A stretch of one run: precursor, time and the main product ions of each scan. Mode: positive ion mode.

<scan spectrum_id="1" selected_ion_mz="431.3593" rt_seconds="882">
<moz>71.973 119.089 121.066 128.072 132.091 149.095 149.136 151.077 164.083 165.093 166.090 167.074 168.076 175.117 177.093 179.133 185.123 186.116 201.130 210.085 290.247 429.337</moz>
<rel>10.50 11.66 9.67 10.50 11.00 16.83 11.66 20.00 10.33 100.00 11.66 16.00 26.17 9.83 12.34 9.67 10.50 10.33 12.16 11.33 10.00 12.16</rel>
</scan>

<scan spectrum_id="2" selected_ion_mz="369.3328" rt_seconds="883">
<moz>130.073 149.832 170.030 172.105 173.111 175.162 186.117 187.126 188.128 199.126 199.810 200.136 200.950 213.145 214.136 349.382 350.070 354.308 355.313 356.301 367.332 369.332</moz>
<rel>2.09 2.15 2.09 2.41 3.37 2.15 8.00 87.16 10.11 5.43 2.25 5.23 2.31 3.44 2.28 2.57 2.51 11.30 3.82 2.51 3.56 100.00</rel>
</scan>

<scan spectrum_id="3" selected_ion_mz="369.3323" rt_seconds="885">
<moz>139.111 146.982 173.108 174.118 179.114 183.199 186.119 187.093 187.126 187.174 188.129 199.128 200.135 213.149 216.211 230.158 327.236 327.366 328.914 354.308 358.296 369.332</moz>
<rel>3.21 3.74 5.95 4.70 3.26 3.36 7.48 4.27 100.00 2.88 14.34 4.46 8.87 3.89 3.02 3.21 3.89 2.93 2.93 11.23 3.07 88.13</rel>
</scan>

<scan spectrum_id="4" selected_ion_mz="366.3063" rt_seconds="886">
<moz>119.089 135.122 147.118 166.852 170.163 173.110 183.095 184.175 185.204 186.116 187.126 197.136 200.132 213.142 215.186 227.038 261.009 277.217 324.379 327.902 354.305 354.343</moz>
<rel>10.17 7.40 8.98 8.06 8.06 21.40 8.19 7.93 7.40 15.19 100.00 8.45 10.57 9.64 11.23 9.11 7.79 7.79 9.38 7.93 15.86 10.04</rel>
</scan>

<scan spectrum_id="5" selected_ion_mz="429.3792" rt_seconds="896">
<moz>135.083 136.091 137.098 149.098 159.117 163.115 164.086 165.094 166.097 175.114 177.094 177.128 187.113 191.109 205.125 206.129 219.141 233.156 429.379</moz>
<rel>2.79 3.36 6.15 7.69 2.26 10.30 17.10 100.00 10.33 3.66 14.10 2.51 2.42 10.35 13.68 2.23 6.73 3.22 6.12</rel>
</scan>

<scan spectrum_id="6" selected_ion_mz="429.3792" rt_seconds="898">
<moz>136.090 137.098 149.099 163.114 164.086 165.094 166.097 173.134 175.115 177.093 177.128 187.114 191.109 201.130 205.125 219.141 233.156 429.378</moz>
<rel>3.71 6.32 9.34 9.73 16.24 100.00 10.77 2.32 3.81 11.18 2.49 2.02 11.78 2.61 15.33 6.09 3.34 8.34</rel>
</scan>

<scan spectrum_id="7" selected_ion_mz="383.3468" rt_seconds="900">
<moz>87.940 109.062 146.091 172.100 186.113 187.125 188.128 191.136 199.121 214.148 214.245 215.174 226.161 229.084 285.223 303.338 364.826 366.248 368.322 368.839 381.331 383.345</moz>
<rel>7.86 8.26 8.65 8.92 7.99 71.00 14.38 7.19 6.66 12.65 8.79 7.99 7.06 8.26 8.65 7.99 7.99 7.99 26.10 6.92 56.84 100.00</rel>
</scan>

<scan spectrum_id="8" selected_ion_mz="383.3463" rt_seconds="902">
<moz>121.112 153.997 158.076 172.102 186.120 187.124 188.126 198.147 199.123 200.133 205.171 211.126 212.955 213.142 228.171 239.117 240.111 241.203 339.359 368.322 381.331 383.347</moz>
<rel>4.75 5.00 5.08 4.67 7.29 100.00 7.95 5.81 11.88 9.42 4.59 5.16 5.49 10.73 5.16 4.83 6.63 6.39 5.24 5.81 19.98 94.19</rel>
</scan>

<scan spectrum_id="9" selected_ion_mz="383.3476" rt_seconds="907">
<moz>172.104 174.118 186.117 187.126 188.129 199.125 200.131 213.141 368.323 369.328 383.347</moz>
<rel>1.96 4.16 6.40 77.78 12.50 3.91 4.57 4.67 12.18 3.21 100.00</rel>
</scan>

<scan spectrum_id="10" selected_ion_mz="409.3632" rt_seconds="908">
<moz>120.088 149.027 158.832 174.117 184.090 186.114 187.031 187.125 188.128 191.109 193.197 199.125 200.137 213.138 219.785 257.229 259.117 352.285 354.254 394.337 395.348 409.363</moz>
<rel>6.09 6.19 5.99 17.07 6.38 9.58 6.38 73.05 11.08 5.99 7.68 10.88 8.88 9.68 6.19 6.09 6.29 6.29 6.09 19.36 9.58 100.00</rel>
</scan>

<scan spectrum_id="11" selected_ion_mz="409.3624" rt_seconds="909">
<moz>114.045 142.078 173.108 184.169 186.118 187.125 188.129 199.126 227.162 228.156 239.136 242.291 286.106 294.083 300.857 314.221 323.213 339.297 365.267 394.347 407.388 409.362</moz>
<rel>4.93 3.82 6.05 3.96 6.12 47.39 12.37 9.24 4.10 3.82 4.45 4.72 4.66 4.03 4.52 3.89 4.66 3.75 3.82 9.59 4.66 100.00</rel>
</scan>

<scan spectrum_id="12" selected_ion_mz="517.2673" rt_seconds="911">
<moz>119.088 132.000 139.024 159.120 238.994 252.103 297.073 325.332 336.206 413.145 444.422 460.232 472.186 472.268 473.452 488.221 489.225 515.249 515.341 515.371 515.430 517.266</moz>
<rel>8.45 7.24 8.62 12.76 7.07 8.11 8.97 7.76 10.17 11.72 9.14 7.59 7.93 8.62 7.24 8.97 9.66 10.00 9.48 10.17 9.14 100.00</rel>
</scan>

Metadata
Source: Homo sapiens
Instrument: maXis
Study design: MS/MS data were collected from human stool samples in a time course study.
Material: stool
Method: maXis instrument, MS/MS
Project: Human Stool Study from Human Stool
Keywords: Human, Time Course, Stool
